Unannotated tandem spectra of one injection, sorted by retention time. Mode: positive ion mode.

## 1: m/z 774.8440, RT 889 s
774.8353(100)
411.1650(24)
721.9908(16)
695.4731(15)
598.6272(14)
689.5126(11)
195.1271(9)
207.1415(9)
250.1687(9)
262.1115(9)
319.1998(9)
452.2847(9)
479.3026(9)
697.5911(9)
699.4430(9)
750.8409(9)
173.0406(8)
294.2133(8)
622.3997(8)
730.4461(8)
417.3027(8)
496.3137(8)
505.8153(8)
541.4069(8)

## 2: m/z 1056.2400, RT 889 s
1056.2295(100)
630.3310(7)
853.2361(5)
1028.7031(5)
854.4723(3)
1049.7889(3)
685.1744(3)
801.1889(3)
985.7513(2)
318.8863(2)
471.0474(2)
653.1412(2)
775.2910(2)
1028.7778(2)
693.5905(2)
772.0261(2)

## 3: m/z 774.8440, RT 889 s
774.8346(100)
472.3711(32)
723.9891(28)
618.3102(22)
609.4097(17)
726.8076(15)
739.4443(15)
580.3390(15)
639.4716(15)
703.5459(15)
455.3694(14)
574.5147(14)
748.4976(14)
283.2935(13)
321.8671(13)
729.4108(12)

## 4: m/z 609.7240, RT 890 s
508.4335(100)
545.3611(91)
569.3509(58)
320.8838(56)
367.1364(51)
524.8716(49)
446.4143(47)
205.0757(42)
552.9729(42)

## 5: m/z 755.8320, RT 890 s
755.8360(100)
399.3892(7)
728.0164(5)
478.5437(5)
710.5845(5)
753.5460(5)
432.0750(4)
519.1219(4)
98.0693(4)
439.0908(4)
655.4241(4)
723.7863(4)
505.5086(4)
679.4600(4)

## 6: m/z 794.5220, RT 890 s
794.5226(100)
612.4229(26)
214.1581(18)
638.4811(17)
261.1136(15)
432.9355(13)
278.8515(12)
570.3329(11)
145.1290(11)
746.4656(11)
243.2117(10)
545.3560(10)
757.5603(10)

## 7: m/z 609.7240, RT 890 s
569.3861(100)
569.5311(78)
423.1742(76)
439.2728(61)
243.1282(54)
133.0856(52)
261.2263(46)
507.9542(46)
237.1089(43)
407.0687(43)
448.2769(43)
597.7353(43)
598.3293(43)
308.2998(41)
321.2509(41)
598.2203(41)
598.6606(41)
161.0072(39)
331.6815(39)
343.0831(39)
434.7826(39)
542.4454(39)

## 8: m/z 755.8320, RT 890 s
755.8369(100)
533.8685(13)
737.9973(11)
719.5731(10)
253.2859(9)
469.5406(7)
696.5712(7)
709.6191(7)
278.1699(6)
357.0475(6)
542.4229(6)
723.9773(6)
731.5082(6)
567.2849(6)
630.4393(6)
732.0566(6)
207.0925(5)

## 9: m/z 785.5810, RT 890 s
785.5821(100)
117.0883(33)
745.4991(30)
375.0304(28)
464.4581(25)
331.1501(23)
269.9550(22)
477.2874(22)
764.8464(21)
389.3182(20)
703.3947(19)
175.1451(18)
291.2217(15)
704.6086(15)

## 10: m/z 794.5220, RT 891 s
269.2588(100)
407.1416(72)
749.0005(59)
372.8990(52)
478.1479(52)
597.3937(52)
713.6812(52)
597.9651(50)
567.2798(48)
447.2961(46)
165.1001(43)
712.4807(43)
625.2207(41)
684.5915(41)
642.4263(39)

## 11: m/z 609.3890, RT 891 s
529.0446(100)
439.7999(95)
294.1888(74)
572.2247(67)
390.2404(64)
100.1258(62)
191.0626(62)
497.2869(59)
596.3755(59)
568.9783(56)
441.0606(54)
568.9623(54)
175.1349(51)
239.1397(51)
604.5425(49)
439.2908(46)

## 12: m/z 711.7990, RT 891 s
711.8083(100)
429.2682(1)
451.4258(1)
544.2812(1)
417.2032(1)
563.3730(1)
655.5447(1)
255.1576(1)
345.0222(1)
455.4708(1)
601.8621(1)
469.3110(1)
595.9081(1)
637.3636(1)
666.5840(1)
231.2162(1)
495.8690(1)
565.6876(1)
570.2271(1)
428.3927(1)

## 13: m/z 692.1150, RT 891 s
208.8830(100)
544.0020(81)
639.4260(79)
279.1609(74)
675.1794(74)
392.1843(65)
524.2974(60)
439.0887(56)
675.6370(51)
341.2714(49)
449.7585(49)
519.0993(47)
545.3719(47)
552.5384(44)
329.0115(42)
514.0948(42)
647.3691(42)
650.8510(42)
664.4193(42)

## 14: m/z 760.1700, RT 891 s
760.1711(100)
371.0912(12)
266.9973(11)
355.0698(11)
371.1034(11)
660.9432(10)
447.1185(7)
601.7725(7)
356.0764(7)
615.5681(6)
311.2902(6)
717.7667(6)
506.3354(6)
550.8663(6)
297.0798(5)
372.1153(5)
505.1266(5)
547.3365(5)
639.7523(5)
678.9766(5)
714.4720(5)
726.0163(5)
430.0697(5)
699.2457(5)
347.1729(5)
530.9780(5)
585.4470(5)

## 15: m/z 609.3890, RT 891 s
269.0530(100)
313.2060(85)
326.9251(81)
468.3770(73)
529.8575(59)
528.9666(54)
287.1549(49)
505.5314(49)
508.3985(46)
221.0869(44)
565.6989(44)

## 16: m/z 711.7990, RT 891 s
534.5238(100)
632.6436(100)
478.3610(88)
539.0854(86)
630.9437(86)
441.3203(74)
269.6980(65)
330.1618(60)
676.4805(58)
612.4193(56)
697.6777(56)
393.2987(49)
459.3439(47)
278.0901(44)
687.3349(44)
423.3234(42)
428.3026(42)
575.4243(42)
672.4597(42)

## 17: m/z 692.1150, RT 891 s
592.4436(100)
591.4183(84)
398.8700(60)
544.5411(60)
313.2050(49)
562.8767(49)
255.2419(46)
624.4443(46)
651.9416(46)
205.1441(44)
609.9369(44)
167.1429(42)

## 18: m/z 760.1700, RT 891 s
760.1737(100)
371.1021(22)
720.4127(13)
445.1284(12)
282.0583(12)
355.0624(11)
429.0842(11)
525.3441(10)
576.3721(9)
657.9764(8)
281.0544(7)
355.0825(7)
693.5023(7)
674.6570(6)
719.4152(6)
453.8358(6)
736.7308(6)
591.8723(6)
676.5209(6)
449.4386(5)
657.5629(5)
732.4494(5)
356.0658(5)
455.3908(5)
640.4261(5)
719.3889(5)

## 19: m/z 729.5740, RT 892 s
667.6152(100)
503.3230(82)
457.0935(64)
415.0416(52)
415.2685(41)
215.1357(39)
298.0954(39)
650.5573(39)
458.9875(36)
691.4985(36)
613.3740(35)
339.3806(32)
486.4030(32)
211.1999(30)
223.1401(30)
373.1007(30)
635.9698(30)
551.3752(29)
186.1157(27)
262.1784(27)
325.1559(27)
488.2880(27)
583.6957(27)
666.9847(27)

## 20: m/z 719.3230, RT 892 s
548.3782(100)
619.2902(63)
401.2747(35)
131.0754(34)
483.0476(33)
282.7012(31)
239.1991(30)
706.6133(29)
491.3424(28)
301.0772(28)
302.0790(26)
322.7002(25)
610.1857(24)
683.4158(24)
664.3404(23)
692.1282(23)
234.1780(22)
608.3002(22)
670.9563(22)
99.0745(21)
351.2524(21)
556.9350(21)
599.5154(21)
635.1851(21)
577.2509(20)
493.4297(19)
502.4145(19)
233.1751(18)

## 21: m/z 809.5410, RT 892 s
809.5455(100)
478.0617(19)
696.9298(12)
764.6292(10)
434.3476(8)
412.3977(6)
806.8083(6)
799.5181(6)
653.9059(6)
155.0447(6)
91.1188(5)
380.3352(5)
384.0364(5)
488.0831(5)
609.4030(5)

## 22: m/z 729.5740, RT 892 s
90.9827(100)
282.0546(64)
649.4868(62)
623.7231(57)
490.9879(47)
255.2384(41)
709.4799(40)
207.0010(38)
367.0605(38)
670.9307(36)
243.2029(35)
666.4531(35)
667.1060(35)
263.1180(33)
445.2630(31)
549.6935(31)
646.5364(31)

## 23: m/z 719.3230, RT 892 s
514.1089(100)
301.0772(97)
634.4161(95)
369.2574(60)
548.3550(60)
302.0938(48)
713.4628(48)
623.7210(46)
618.0772(43)
640.4283(40)
157.1216(38)
683.5987(38)
90.0773(35)
339.3197(35)
499.9771(35)
579.3323(35)
273.1886(33)
673.5051(33)
196.0938(32)
436.2879(32)
437.2404(32)
464.2594(32)
617.4814(32)
363.8770(30)
115.0795(29)
182.0795(29)
491.3340(29)

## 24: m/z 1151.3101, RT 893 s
373.0965(100)
924.4185(70)
954.1599(66)
592.8067(62)
1067.1675(60)
431.0939(54)
979.4520(54)
821.6953(48)
1135.8572(48)
372.1054(40)
445.1186(40)
933.6392(40)
1093.8654(38)
1118.4716(38)
429.0933(36)
712.4979(36)
869.5889(36)
870.6067(36)
891.3024(36)
1058.2843(36)
1071.0035(36)
1116.2578(36)

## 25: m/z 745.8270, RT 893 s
745.8334(100)
430.6986(30)
629.4388(25)
629.0922(17)
556.3026(16)
683.6446(11)
727.6275(11)
462.3746(9)
708.9861(8)
717.7905(7)
311.3090(6)
705.4944(6)
609.5244(6)
661.5429(6)
317.2905(5)
705.5176(5)
359.0220(5)
426.9097(5)
362.0802(5)
711.6626(5)
387.2372(5)

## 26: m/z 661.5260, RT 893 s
661.5264(100)
385.1002(10)
621.1470(9)
510.3238(8)
310.2810(7)
435.2978(7)
551.3232(7)
351.2173(7)
389.2536(7)
301.1787(6)
421.2436(6)
264.0905(6)
446.9260(6)
580.3309(5)
246.0726(5)
341.1707(5)
364.3469(5)
598.5123(5)
621.3810(5)
633.3488(5)
649.0358(5)

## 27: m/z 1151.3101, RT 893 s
521.1462(100)
223.0638(97)
1141.4124(86)
250.7966(76)
449.1032(76)
722.2714(76)
761.2033(69)
834.7539(69)
983.2768(66)
505.1100(62)
520.1401(62)

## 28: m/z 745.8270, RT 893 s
667.4180(100)
186.1251(94)
723.4227(78)
133.0848(75)
462.7716(69)
315.1688(67)
663.3008(67)
699.4812(67)
540.0005(64)
325.2156(61)
718.4855(61)
194.9986(56)
223.1425(56)
343.1730(56)
549.0245(56)
708.4624(53)
518.4709(50)
548.3703(50)
644.3566(50)
645.1047(50)

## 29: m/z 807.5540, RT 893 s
807.5554(100)
785.5323(18)
495.3589(9)
339.2421(8)
642.4239(7)
698.4529(7)
785.5078(7)
695.4457(7)
714.9672(7)
525.8771(7)
565.3713(7)
239.0909(6)
780.5012(6)
117.0928(6)
591.5020(6)
675.3207(6)

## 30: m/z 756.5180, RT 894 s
756.5240(100)
293.2083(13)
293.8983(11)
735.5085(10)
215.1449(9)
597.3066(9)
455.8029(8)
401.0837(7)
203.0717(7)
363.3068(6)
445.2773(6)
606.4033(6)
668.6345(6)

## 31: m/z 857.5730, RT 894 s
639.8809(100)
663.1140(96)
709.7629(92)
627.3608(81)
577.3785(77)
100.0865(69)
427.2501(69)

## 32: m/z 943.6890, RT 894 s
943.6816(100)
779.5067(38)
801.6413(36)
273.1817(26)
596.1821(25)
273.1949(22)
902.9391(20)
628.7523(19)
764.8383(19)
886.5274(18)
255.1600(18)
563.3409(17)
622.4238(17)
921.6622(17)
273.1719(16)
661.4355(16)
860.6900(15)
554.7231(15)
101.0584(14)
505.8688(14)

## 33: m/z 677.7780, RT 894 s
677.7867(100)
526.9918(7)
541.4227(7)
316.6745(5)
672.4269(5)
478.3535(4)
503.4468(4)
514.1838(4)
532.4460(4)
596.3328(4)
293.1579(4)
310.1023(4)
614.2396(4)
131.0779(4)
447.2540(4)
519.1078(4)
659.7128(4)

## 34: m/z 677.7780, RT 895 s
677.7870(100)
173.1009(7)
472.4215(4)
597.0145(4)
615.9310(4)
365.2021(3)
618.5894(3)
652.8615(3)
592.4569(3)
596.9674(3)
641.4280(3)
644.4766(3)
331.1689(2)
413.2528(2)
422.2014(2)
440.1231(2)
489.4008(2)
497.3355(2)
502.2663(2)

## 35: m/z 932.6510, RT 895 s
932.6445(100)
62.0911(2)
483.3376(1)
748.6411(1)
782.5617(1)
609.1533(1)
892.1855(1)

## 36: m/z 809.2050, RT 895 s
809.2094(100)
789.8835(10)
659.0692(9)
104.0975(8)
210.1134(8)
773.6341(8)
81.0299(7)
286.2064(7)
725.0557(7)
725.2468(7)
453.1682(6)
275.2283(6)
710.6927(6)
721.5735(6)
724.5792(6)
221.0849(6)
576.8843(6)
587.3824(6)

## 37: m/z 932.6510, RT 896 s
932.6454(100)
733.4684(1)
561.4171(1)
589.4793(1)
217.1131(1)

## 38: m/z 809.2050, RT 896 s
809.1991(100)
403.2457(15)
169.1154(10)
463.1730(10)
647.4426(9)
731.1554(7)
303.0797(7)
741.5236(6)
788.0335(6)
803.3022(6)
780.8600(6)
291.0250(6)
469.2728(6)
772.6609(6)
492.2958(5)
603.7292(5)

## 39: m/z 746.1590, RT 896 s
746.1577(100)
606.2128(30)
708.9786(18)
251.1392(12)
309.2254(12)
244.1723(10)
241.2180(9)
643.5738(9)
545.4005(8)
553.3653(7)
305.2419(7)
547.3230(7)
491.0511(6)
682.1577(6)
283.0697(6)
319.1798(6)
683.5869(6)

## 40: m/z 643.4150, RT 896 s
446.2801(100)
223.1595(97)
342.7155(97)
89.0655(85)
107.9688(67)
602.4445(54)
217.0829(51)
417.7671(51)
459.2825(51)

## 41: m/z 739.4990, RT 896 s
722.6818(100)
496.8273(91)
610.8631(75)
729.4843(54)
371.7449(48)
593.5412(48)
539.7466(46)
710.4384(46)
716.5015(46)
673.9268(45)
281.2051(39)
468.2954(38)
641.4984(38)
433.2794(36)
573.3503(36)
591.3990(36)
649.3911(36)
629.7512(34)
229.1251(32)
497.8100(32)
570.1980(32)
642.4780(32)
658.3716(32)
698.1173(32)
699.4911(32)
708.5316(32)

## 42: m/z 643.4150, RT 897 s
596.8552(100)
512.4177(78)
275.1599(72)
301.1537(72)
603.2325(70)
157.1015(59)
342.2137(59)
283.0491(57)
102.1264(52)
291.1559(52)
423.8971(52)
257.0365(48)
225.0195(46)
395.0861(46)
462.9622(46)
602.4445(46)
447.9824(43)
455.3167(43)
559.5219(43)
184.1180(41)
189.0478(41)
367.2399(39)
503.3122(39)
553.2809(39)

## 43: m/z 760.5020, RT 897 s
760.5084(100)
281.0470(16)
696.6866(11)
739.7257(10)
431.0872(7)
547.3544(7)
537.5180(7)
352.2297(6)
355.0671(6)
268.0115(6)
331.7479(6)
485.8917(6)
157.1134(5)
716.5560(5)
175.1273(5)
371.1009(5)
429.3124(5)
663.4289(5)
294.2168(5)
356.0670(5)
447.1053(5)
592.1559(5)
221.0809(4)
298.1665(4)
453.3380(4)
518.1387(4)
523.0683(4)

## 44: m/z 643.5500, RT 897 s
643.5523(100)
325.0930(47)
474.7349(32)
371.2212(31)
485.5132(29)
569.3726(29)
506.3629(28)
571.5049(28)
593.3670(26)
308.3285(24)
509.3031(24)
118.9570(23)

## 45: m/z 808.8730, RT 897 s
587.5892(100)
415.0750(59)
779.5543(39)
624.0736(36)
642.9330(29)
741.5535(29)
751.5596(29)
414.3294(27)
510.4519(27)
781.5569(27)

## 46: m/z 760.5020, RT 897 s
760.4990(100)
372.1075(22)
371.0930(19)
488.3760(16)
561.3784(13)
672.6481(13)
707.6035(13)
430.0848(12)
226.1091(12)
349.8777(11)
371.1112(11)
117.0921(11)
670.4997(11)
133.0863(10)
281.0476(10)
356.0707(10)
429.0902(10)
479.5016(10)
629.4173(10)
355.0652(9)
355.0781(9)
517.5706(9)
543.3512(9)

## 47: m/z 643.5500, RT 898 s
643.5449(100)
89.0606(53)
221.1271(31)
621.4084(25)
624.7467(25)
221.1381(23)
580.3779(23)
439.1736(20)
64.9771(19)
189.0540(19)
297.2773(19)
481.1725(18)
491.0328(18)

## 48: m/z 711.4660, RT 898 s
711.4751(100)
226.9984(4)
595.4841(2)
466.3243(2)
215.1233(2)
622.3761(2)
638.7719(2)
650.5619(2)
672.9855(2)
540.7534(2)
317.2116(1)
184.1452(1)
268.1866(1)
293.1489(1)
445.4565(1)
610.6295(1)
215.1564(1)
225.0052(1)
379.2415(1)
374.3024(1)
528.4697(1)
627.2705(1)
630.9516(1)
642.9311(1)
670.6674(1)

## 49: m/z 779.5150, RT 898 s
779.5038(100)
458.4312(23)
499.4970(21)
591.5140(19)
596.5817(18)
59.0537(16)
520.8909(16)
83.0852(13)
439.3952(13)
537.4312(13)
687.7103(13)
447.2886(12)
495.3936(12)

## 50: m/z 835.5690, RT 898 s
835.5673(100)
445.2813(14)
434.0164(11)
293.7032(7)
584.9896(7)
505.3547(6)
221.1245(6)
771.3834(5)
649.5078(5)
189.0497(5)
789.5777(5)
716.9857(4)
751.3052(4)
754.9300(4)
814.5518(4)
431.2799(4)
454.0630(4)
418.9986(4)
579.0978(4)

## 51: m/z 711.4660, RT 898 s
614.2151(100)
670.4803(100)
609.4066(96)
503.4247(92)
554.1075(88)
644.5490(88)
433.2931(83)
544.3098(83)
601.5990(83)
653.3095(83)
692.7943(83)
445.2717(75)
485.8888(75)
498.4220(75)
559.1196(75)
702.2066(75)
706.0650(75)
706.9712(75)

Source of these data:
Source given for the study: cover crops
Preparation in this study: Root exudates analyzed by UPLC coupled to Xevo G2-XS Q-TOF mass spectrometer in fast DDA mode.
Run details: material: root exudate
Dataset: CoverCrop RootExudates LCMS/MS DDA
Repository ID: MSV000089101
